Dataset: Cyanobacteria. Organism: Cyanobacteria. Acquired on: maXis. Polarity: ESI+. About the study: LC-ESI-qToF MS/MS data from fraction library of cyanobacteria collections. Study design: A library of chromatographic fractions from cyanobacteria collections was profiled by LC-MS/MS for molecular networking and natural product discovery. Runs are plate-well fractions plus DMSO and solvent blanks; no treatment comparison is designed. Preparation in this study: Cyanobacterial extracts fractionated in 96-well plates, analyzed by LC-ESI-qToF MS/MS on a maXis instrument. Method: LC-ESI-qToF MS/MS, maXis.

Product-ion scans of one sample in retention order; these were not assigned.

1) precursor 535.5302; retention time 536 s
mz,intensity
231.080,40
410.023,44
419.232,65
421.226,61
435.255,100
447.216,95
506.227,58
507.272,64
508.275,66
509.283,45

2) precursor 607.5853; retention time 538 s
mz,intensity
327.227,100
328.225,35
339.233,16
447.212,18
448.231,17
461.233,18
533.254,76
534.259,30
535.272,30
550.255,14

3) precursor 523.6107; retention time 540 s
mz,intensity
95.087,63
133.065,72
180.139,64
184.891,66
211.099,69
270.041,64
270.316,100
313.284,93
456.278,76
521.303,92

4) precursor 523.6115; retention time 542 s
mz,intensity
270.314,59
285.149,59
319.192,60
404.351,59
446.295,58
455.305,82
483.345,59
505.325,60
520.581,74
521.318,100

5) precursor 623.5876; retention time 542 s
mz,intensity
461.186,19
463.213,17
464.223,18
476.213,19
505.218,20
507.240,20
563.266,100
564.267,47
595.253,18
595.289,17

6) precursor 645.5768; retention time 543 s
mz,intensity
216.144,75
239.153,82
256.267,82
313.125,100
328.083,84
375.290,86
390.123,77
561.312,77
625.414,82
643.455,93

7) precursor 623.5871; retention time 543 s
mz,intensity
435.212,13
462.208,14
463.210,8
507.195,8
535.263,12
536.273,8
563.265,100
564.268,37
565.275,14
595.297,9

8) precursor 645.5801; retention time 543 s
mz,intensity
154.101,100
218.996,67
323.269,94
345.170,66
358.843,61
371.165,64
437.250,66
456.236,61
492.279,70
504.932,61

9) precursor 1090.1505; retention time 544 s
mz,intensity
226.947,4
288.921,7
413.193,4
624.280,4
643.292,5
645.270,100
645.357,6
646.273,41
647.271,14
673.302,4

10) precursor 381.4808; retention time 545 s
mz,intensity
109.099,100
127.112,77
137.127,53
173.130,69
287.135,52
311.681,64
340.178,69
357.138,49
365.330,68
379.316,93

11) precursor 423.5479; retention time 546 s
mz,intensity
147.114,75
151.115,76
158.970,67
187.145,100
279.071,74
404.131,77
407.368,92
408.376,84
421.361,99
421.726,76

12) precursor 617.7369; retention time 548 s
mz,intensity
186.121,20
274.179,22
279.190,27
280.196,37
361.233,100
362.235,25
481.265,30
483.353,22
614.362,24
615.410,33

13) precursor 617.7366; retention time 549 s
mz,intensity
228.868,10
231.931,8
259.195,8
279.192,89
280.190,8
360.245,12
361.235,100
362.237,27
571.235,11
573.449,9

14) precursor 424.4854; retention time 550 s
mz,intensity
120.879,83
124.134,83
127.981,86
155.085,86
166.020,92
170.119,85
295.235,88
343.958,95
382.101,86
383.250,100

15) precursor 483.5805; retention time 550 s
mz,intensity
144.074,18
244.987,18
265.966,17
300.682,18
301.290,21
327.111,17
357.735,18
358.733,17
480.331,17
481.263,100

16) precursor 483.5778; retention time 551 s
mz,intensity
167.073,26
170.191,24
251.079,24
254.283,24
281.058,25
287.148,26
350.264,28
411.224,28
481.257,100
481.806,28

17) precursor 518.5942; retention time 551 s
mz,intensity
158.960,49
159.085,54
163.072,49
193.202,46
226.952,81
314.210,55
360.288,49
382.832,47
452.317,58
475.202,100

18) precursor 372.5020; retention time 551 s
mz,intensity
106.068,91
155.083,78
227.132,76
250.169,87
255.115,85
258.040,87
305.069,96
334.311,96
350.208,100
370.174,76

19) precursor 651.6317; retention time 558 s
mz,intensity
212.097,42
226.947,58
393.203,59
451.208,40
550.262,47
577.284,100
605.268,46
633.274,65
636.295,85
649.196,46

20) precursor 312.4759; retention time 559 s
mz,intensity
102.091,19
106.951,16
137.131,26
225.188,19
253.260,26
256.262,100
257.266,26
271.264,70
290.713,20
310.221,16

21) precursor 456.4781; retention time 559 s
mz,intensity
98.059,100
149.906,93
150.031,82
196.153,79
196.939,79
225.220,92
301.221,85
374.255,75
401.225,74
441.086,87

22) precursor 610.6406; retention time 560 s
mz,intensity
421.241,50
422.239,43
493.263,46
507.271,34
521.284,27
522.298,63
523.301,60
581.314,98
582.316,100
608.337,26

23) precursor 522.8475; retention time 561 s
mz,intensity
110.969,55
205.071,49
227.198,100
320.880,61
357.329,66
390.339,57
458.286,54
483.345,51
503.341,63
521.171,49

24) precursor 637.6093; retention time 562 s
mz,intensity
226.950,15
362.922,15
463.213,31
535.243,24
563.265,100
564.269,68
565.277,20
591.254,11
609.309,13
635.284,12

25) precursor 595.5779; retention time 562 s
mz,intensity
465.226,46
466.223,38
477.231,62
478.232,69
523.307,48
549.286,100
551.302,70
567.283,56
577.280,49
578.285,61

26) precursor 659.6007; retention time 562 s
mz,intensity
122.094,45
147.082,54
198.077,46
305.104,48
461.234,45
487.242,52
525.288,46
587.268,100
589.319,48
657.352,49

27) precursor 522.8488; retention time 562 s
mz,intensity
240.110,53
270.317,100
289.913,63
388.851,51
429.805,50
439.153,49
485.281,65
495.352,51
520.587,81
521.087,53

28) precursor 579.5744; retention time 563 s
mz,intensity
460.221,36
461.233,31
463.214,49
474.238,26
533.261,41
534.282,37
551.264,35
561.287,100
562.287,36
577.409,33

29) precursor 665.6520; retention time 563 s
mz,intensity
561.284,80
562.284,28
575.305,16
589.279,100
590.283,46
591.294,33
592.302,14
593.298,13
601.278,16
663.474,12

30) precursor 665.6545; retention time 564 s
mz,intensity
561.284,76
562.290,36
563.292,19
589.281,100
590.285,55
591.292,50
592.297,17
601.283,19
602.281,19
662.306,14

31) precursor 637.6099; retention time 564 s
mz,intensity
226.950,13
462.198,13
463.210,13
537.242,12
563.267,100
564.267,35
565.280,24
592.266,11
609.271,13
610.298,13

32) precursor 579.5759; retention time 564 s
mz,intensity
446.209,21
461.233,33
463.208,20
523.308,30
533.257,23
534.276,25
552.263,19
561.284,100
562.293,42
577.266,21

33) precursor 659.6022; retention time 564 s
mz,intensity
279.180,38
459.220,100
473.232,54
487.247,57
515.241,37
547.271,36
561.293,52
575.266,81
589.282,89
591.294,38

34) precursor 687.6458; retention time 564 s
mz,intensity
226.955,24
311.122,26
361.229,36
489.238,22
549.242,25
611.264,100
612.263,57
613.277,40
673.295,33
684.430,57

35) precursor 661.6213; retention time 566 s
mz,intensity
459.217,57
460.222,35
473.232,99
474.231,39
487.249,45
488.250,21
515.240,37
575.263,100
576.269,34
601.281,26

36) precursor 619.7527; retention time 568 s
mz,intensity
106.936,24
141.127,23
279.194,57
345.236,25
363.248,100
364.284,23
583.201,36
597.364,29
617.399,30
617.440,28

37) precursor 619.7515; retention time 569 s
mz,intensity
166.051,20
237.151,20
279.194,66
281.242,17
329.249,16
346.239,22
363.252,100
365.211,17
499.443,17
617.439,43

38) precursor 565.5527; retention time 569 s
mz,intensity
226.948,43
362.928,59
409.240,43
430.913,50
437.230,59
449.210,59
509.249,46
520.242,48
522.312,48
537.290,100

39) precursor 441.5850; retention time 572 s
mz,intensity
135.115,70
145.098,52
149.095,83
163.110,49
189.161,46
229.194,57
243.210,56
259.205,60
287.234,100
319.164,36

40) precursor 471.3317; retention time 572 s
mz,intensity
116.051,41
118.044,16
172.092,16
172.116,100
173.118,24
173.981,18
200.952,17
283.177,18
467.275,17
469.387,21

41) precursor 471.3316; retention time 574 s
mz,intensity
116.050,41
128.144,18
133.091,10
172.115,100
173.119,14
268.026,10
269.969,12
286.037,16
427.363,9
469.295,33

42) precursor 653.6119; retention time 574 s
mz,intensity
422.246,61
423.246,74
451.212,64
503.241,63
547.262,62
549.282,96
566.289,100
567.285,81
575.265,48
593.279,67

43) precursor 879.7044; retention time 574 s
mz,intensity
128.142,4
172.114,21
288.032,6
471.106,100
472.109,37
473.104,59
474.108,15
475.098,6
522.591,10
523.595,5

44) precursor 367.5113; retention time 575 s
mz,intensity
97.102,24
121.100,29
123.117,29
134.105,24
145.100,48
159.115,100
187.149,44
199.151,24
259.244,28
301.183,28

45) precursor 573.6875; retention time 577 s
mz,intensity
257.192,32
343.226,44
361.242,33
362.240,40
487.209,48
487.252,60
488.208,38
515.244,43
516.240,37
571.402,100

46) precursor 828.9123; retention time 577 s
mz,intensity
135.005,28
209.034,30
339.172,100
392.278,68
418.908,33
430.912,37
445.292,33
460.232,43
677.473,32
725.354,29

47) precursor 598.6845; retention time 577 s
mz,intensity
128.958,30
251.171,37
257.122,33
362.934,29
415.246,34
492.550,29
538.235,100
595.372,68
595.911,53
596.392,91

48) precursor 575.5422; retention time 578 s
mz,intensity
361.230,30
460.258,10
473.197,12
487.245,11
488.230,13
515.249,20
516.249,31
561.278,9
566.397,9
573.414,100

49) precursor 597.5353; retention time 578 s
mz,intensity
175.157,15
232.056,14
518.344,15
538.233,100
538.301,17
539.239,56
540.239,24
567.914,14
594.403,20
595.382,76

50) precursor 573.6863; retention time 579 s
mz,intensity
315.195,34
343.226,29
361.239,91
439.762,34
473.194,43
515.247,47
516.247,65
565.893,40
571.328,100
571.399,58

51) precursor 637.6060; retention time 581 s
mz,intensity
473.231,11
503.242,7
549.285,9
559.269,100
560.272,35
561.275,11
587.265,20
588.269,10
619.290,57
620.296,23

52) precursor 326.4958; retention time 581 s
mz,intensity
95.086,10
100.082,6
121.062,7
130.115,6
158.150,11
170.151,7
196.966,8
256.262,100
257.266,9
258.274,9

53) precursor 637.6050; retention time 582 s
mz,intensity
459.216,10
473.231,12
503.243,9
559.269,100
560.272,42
561.276,11
587.266,24
588.267,15
619.291,75
620.293,32

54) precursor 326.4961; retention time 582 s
mz,intensity
102.089,5
158.153,4
214.214,3
256.263,100
257.267,14
284.294,3

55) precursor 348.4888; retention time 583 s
mz,intensity
136.044,59
142.962,69
147.080,100
149.097,86
211.060,64
214.965,66
256.871,59
259.066,56
263.847,55
346.312,62

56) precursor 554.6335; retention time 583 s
mz,intensity
97.942,40
135.119,40
227.089,37
309.897,38
380.294,53
543.379,43
551.356,100
551.905,52
552.346,42
552.405,79

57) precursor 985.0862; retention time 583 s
mz,intensity
164.875,9
217.077,9
259.085,9
361.152,9
539.227,10
553.186,9
659.282,100
660.284,72
661.299,12
905.836,11

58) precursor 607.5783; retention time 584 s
mz,intensity
319.220,14
433.235,24
461.229,15
491.259,13
505.217,15
533.260,13
547.270,100
548.273,43
604.415,16
605.412,21

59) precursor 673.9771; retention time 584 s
mz,intensity
133.064,13
289.089,8
303.791,11
348.324,100
349.326,19
362.928,11
401.949,9
407.279,11
642.906,8
671.411,13

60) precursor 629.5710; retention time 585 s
mz,intensity
207.031,29
223.060,31
226.950,50
266.993,25
270.256,25
288.944,29
299.068,31
371.099,100
372.101,34
627.363,34
